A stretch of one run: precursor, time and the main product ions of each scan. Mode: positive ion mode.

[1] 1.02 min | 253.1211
103.0540   0.15
104.0566   0.13
115.0933   0.13
120.0810   1.00
153.9551   0.15
195.9389   0.13
198.9287   0.28
216.9305   0.37
218.9349   0.17
222.9321   0.13
234.9484   0.26
235.9488   0.13
236.9487   0.34
241.9279   0.13

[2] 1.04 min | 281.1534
91.0550   0.28
92.0572   0.54
107.0477   0.38
110.0703   0.48
116.0721   0.27
119.0503   0.81
120.0595   0.42
136.0779   1.00
137.0800   0.39
141.1171   0.27
143.9995   0.28
170.9653   0.28
182.0624   0.70
242.9474   0.32

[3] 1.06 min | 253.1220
103.0549   0.17
110.0720   0.17
120.0814   1.00
129.1024   0.11
166.0892   0.11
168.0606   0.12
169.0218   0.11
178.9250   0.13
198.9270   0.24
199.0528   0.12
216.9359   0.13
217.9414   0.11
218.9384   0.15
234.9444   0.13

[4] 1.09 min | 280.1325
98.0265   0.35
110.0261   0.33
120.0818   0.87
136.0770   1.00
140.0034   0.32
166.0209   0.34
172.0764   0.52
182.0614   0.52
194.9095   0.64
198.9142   0.34
200.0723   0.51
201.0723   0.33
222.1275   0.38
232.9309   0.34

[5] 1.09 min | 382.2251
117.0681   0.69
129.1035   1.00
172.1088   0.58
204.1343   0.61
253.0893   0.49
269.9255   0.46
272.0715   0.56
295.1925   0.63
296.0148   0.46
312.9161   0.53
325.1744   0.46
332.1522   0.73
352.8791   0.66
366.0282   0.50

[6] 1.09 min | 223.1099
97.9772   0.15
103.0563   0.18
104.0635   0.14
119.9592   0.14
120.0820   1.00
122.9697   0.14
128.1048   0.14
134.9439   0.30
138.9552   0.14
140.9635   0.14
145.9572   0.15
146.0799   0.13
152.9538   0.36
164.9303   0.14

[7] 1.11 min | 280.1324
103.0610   0.12
120.0838   0.24
132.0206   0.14
136.0777   0.19
166.0842   0.17
175.0889   0.51
182.0613   0.13
195.9203   0.13
200.0750   1.00
208.1239   0.13
221.0959   0.16
238.7470   0.13
241.9440   0.13
244.1712   0.17

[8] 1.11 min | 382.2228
102.0586   0.79
115.0887   1.00
129.1022   0.91
130.0902   0.44
147.1169   0.71
171.1137   0.47
209.1905   0.45
224.8140   0.45
247.0657   0.51
264.8165   0.52
311.9119   0.51
314.0879   0.48
330.3918   0.45
331.2263   0.53

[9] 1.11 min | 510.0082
136.0753   0.47
266.0161   0.54
289.9784   0.44
330.3628   0.51
334.8817   0.40
370.8929   0.57
374.2064   0.44
388.9018   1.00
398.8933   0.51
425.8705   0.40
442.8423   0.40
498.6762   0.41
500.7450   0.46
507.6671   0.41

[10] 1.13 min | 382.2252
129.1025   0.77
143.1196   0.55
204.1330   0.73
260.9283   0.51
268.0748   0.53
278.0755   0.52
293.9195   0.53
295.1892   0.73
317.2136   0.73
319.9986   0.54
331.2193   1.00
331.9020   0.55
350.1776   0.53
361.8973   0.52

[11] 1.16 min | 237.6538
97.9950   0.21
120.0829   0.89
129.1035   0.54
140.0929   0.21
148.0773   1.00
152.9525   0.27
166.0870   0.63
180.9512   0.21
180.9753   0.30
183.9175   0.26
200.9282   0.68
201.9497   0.22
204.9349   0.22
218.9397   0.34

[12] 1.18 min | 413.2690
110.0754   0.48
120.0825   0.50
138.0628   0.50
268.9063   0.50
276.8721   0.49
294.8757   0.49
314.8520   0.51
314.9879   0.53
318.8924   0.49
323.2283   0.63
332.8734   0.67
350.8894   0.87
352.8753   0.55
368.8825   1.00

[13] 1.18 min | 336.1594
109.0762   0.19
120.0629   0.19
120.0812   1.00
127.0857   0.29
132.1023   0.19
141.1045   0.29
152.0563   0.19
191.9451   0.21
198.0394   0.20
214.9325   0.38
266.9323   0.20
276.9053   0.41
292.9030   0.21
312.9227   0.29

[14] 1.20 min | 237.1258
106.0811   0.28
120.0836   0.90
121.0843   0.41
129.1024   1.00
144.9228   0.26
152.9338   0.25
152.9536   0.36
154.9568   0.28
165.9004   0.25
172.0365   0.32
191.9478   0.25
205.9288   0.29
218.9397   0.37
234.9504   0.36

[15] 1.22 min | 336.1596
120.0818   1.00
122.0534   0.26
177.1035   0.30
215.0505   0.25
216.9524   0.28
239.9385   0.23
244.1028   0.24
256.8883   0.31
260.9138   0.23
290.9016   0.57
296.9057   0.30
303.0654   0.23
308.9699   0.24
313.1962   0.28

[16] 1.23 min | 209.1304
106.9656   0.55
116.0368   0.37
129.1015   0.65
133.9816   0.77
140.9621   0.63
142.9872   0.86
149.1094   1.00
152.9559   0.36
158.9682   0.50
172.9697   0.38
176.9843   0.96
186.9388   0.41
186.9668   0.65
191.1257   0.40

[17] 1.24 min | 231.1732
101.9568   0.56
115.9682   0.54
127.0595   0.56
131.9765   0.55
134.9417   1.00
152.9539   0.56
155.0857   0.55
155.9245   0.76
157.1072   0.56
173.9368   0.65
178.1299   0.57
184.9811   0.60
191.9423   0.85
200.9540   0.56

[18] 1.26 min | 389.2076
147.1199   0.69
149.0240   1.00
159.0793   0.96
187.0716   0.62
216.1485   0.59
260.0032   0.65
274.2028   0.58
292.8492   0.60
312.9224   0.92
314.8680   0.60
317.0293   0.82
334.8635   0.79
336.1321   0.58
360.2409   0.61

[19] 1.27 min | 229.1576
105.9397   0.20
115.9703   0.21
116.0711   1.00
130.0880   0.21
143.9469   0.21
164.9226   0.43
173.1320   0.22
173.9308   0.22
181.9525   0.21
191.9418   0.27
192.9402   0.22
193.9548   0.23
199.9306   0.33
200.9530   0.21

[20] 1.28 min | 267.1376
113.9899   0.20
119.0467   0.22
120.0815   1.00
127.0483   0.21
137.0567   0.21
163.0825   0.22
166.0901   0.21
170.9679   0.20
181.9485   0.24
202.9426   0.20
221.9259   0.20
222.0208   0.27
222.9707   0.22
230.9275   0.24

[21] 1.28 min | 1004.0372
107.9711   0.18
478.0984   0.24
655.3452   0.15
820.3286   0.34
822.6673   0.22
858.6488   0.23
885.8323   0.15
892.8178   0.24
897.8856   0.17
909.5339   0.28
944.0062   1.00
944.1484   0.23
944.5504   0.26
944.9973   0.64

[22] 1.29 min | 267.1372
120.0826   1.00
134.9433   0.52
136.0520   0.35
144.0795   0.33
146.0582   0.53
147.1136   0.46
158.0941   0.62
160.9925   0.33
166.0912   0.42
181.0396   0.32
194.9067   0.40
205.0774   0.33
239.9341   0.34
264.9136   0.33

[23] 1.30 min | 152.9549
98.9786   0.26
105.0729   0.25
106.9705   0.46
107.0487   0.13
115.0548   0.22
116.0561   0.28
116.9341   1.00
117.9310   0.26
118.9468   0.13
134.9435   0.90
136.1090   0.33
136.9426   0.32
152.9517   0.68

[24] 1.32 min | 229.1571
112.0889   0.57
116.0731   1.00
128.9593   0.46
143.0148   0.45
147.9137   0.44
161.9180   0.43
164.9226   0.43
176.9803   0.62
181.9566   0.43
182.9477   0.46
191.9413   0.99
194.9108   0.57
201.9600   0.50
210.9327   0.41

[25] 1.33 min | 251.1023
129.1045   0.88
138.0721   0.31
152.9566   0.52
169.0761   0.30
182.9360   0.44
191.1133   0.28
191.9430   0.41
194.9109   0.35
198.9290   0.39
216.9427   0.87
221.9170   0.28
228.0303   0.29
234.9495   1.00
235.9398   0.32

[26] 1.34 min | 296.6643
110.0699   0.74
129.1033   1.00
130.0872   0.70
136.0776   0.44
147.1152   0.97
173.1354   0.46
188.0688   0.44
189.0198   0.50
201.9515   0.46
222.8875   0.44
235.1082   0.48
245.0022   0.46
253.1172   0.44
278.9100   0.68

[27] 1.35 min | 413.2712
112.0856   0.32
118.0888   0.36
250.1282   0.30
260.9154   0.29
262.9059   0.31
274.9811   0.30
292.9104   0.35
305.0835   0.31
314.8531   0.36
316.8583   0.37
334.9094   0.37
368.8819   0.40
370.8835   1.00
372.8793   0.29

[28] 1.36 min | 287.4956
136.0799   0.41
181.1012   0.39
196.9067   0.33
198.9236   0.33
199.1079   0.85
221.9229   0.33
222.9172   0.44
230.0121   0.35
235.0833   0.33
237.1463   0.33
242.9253   0.52
243.0470   1.00
255.1579   0.33
261.0585   0.35

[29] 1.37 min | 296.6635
146.0655   0.29
147.1128   1.00
152.9542   0.29
155.0807   0.37
186.9243   0.34
213.1293   0.38
214.9170   0.42
220.0826   0.32
229.9276   0.29
232.9404   0.29
248.1053   0.31
252.9204   0.31
260.9207   0.32
278.1479   0.52

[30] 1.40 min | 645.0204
146.0582   0.26
197.1330   0.28
344.1999   0.26
420.1279   0.28
469.4391   0.29
530.3033   0.25
532.7764   0.31
542.8146   0.30
561.8172   0.26
562.5439   0.29
580.6575   0.27
633.4855   0.26
643.2706   0.29
645.0269   1.00

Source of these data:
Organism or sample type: Homo sapiens
Instrument: maXis
Extract: ethyl acetate then methanol
Method: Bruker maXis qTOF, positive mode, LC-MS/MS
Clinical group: cystic fibrosis
Material: sputum
Dataset: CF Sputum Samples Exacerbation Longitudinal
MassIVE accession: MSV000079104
